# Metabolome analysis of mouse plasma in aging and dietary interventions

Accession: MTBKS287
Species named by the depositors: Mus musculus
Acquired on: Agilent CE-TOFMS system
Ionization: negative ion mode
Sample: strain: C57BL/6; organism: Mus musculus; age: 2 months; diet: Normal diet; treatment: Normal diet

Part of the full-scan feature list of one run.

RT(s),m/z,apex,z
1418,58.704,4.1e3,-
1418,61.090,3.0e3,-
1418,194.989,2.2e3,-
1418,121.265,2.2e3,-
1418,137.048,2.1e3,-
1418,118.400,2.0e3,-
1418,144.991,2.0e3,-
1418,118.432,1.9e3,-
1418,118.971,1.7e3,-
1419,60.216,6.2e3,-
1419,120.242,6.2e3,-
1419,118.016,1.8e3,-
1420,60.356,4.8e3,-
1421,120.754,3.0e3,-
1421,91.036,2.0e3,-
1421,61.427,1.9e3,-
1423,60.166,7.0e3,-
1423,118.730,1.8e3,-
1423,60.274,5.6e3,-
1423,118.984,1.8e3,-
1424,58.709,4.1e3,-
1424,58.682,4.1e3,-
1424,61.327,2.0e3,-
1425,60.301,5.4e3,-
1425,59.979,1.5e4,-
1425,59.796,1.0e4,-
1425,61.582,1.7e3,-
1427,59.541,1.9e4,-
1427,60.940,2.7e3,-
1427,121.279,2.1e3,-
1428,60.998,1.9e4,-
1428,60.121,8.6e3,-
1428,120.173,7.8e3,-
1428,58.847,4.4e3,-
1429,92.292,3.2e3,-
1429,61.290,2.0e3,-
1429,118.097,1.9e3,-
1429,118.654,1.8e3,-
1430,118.616,1.7e3,-
1430,77.023,1.6e3,-
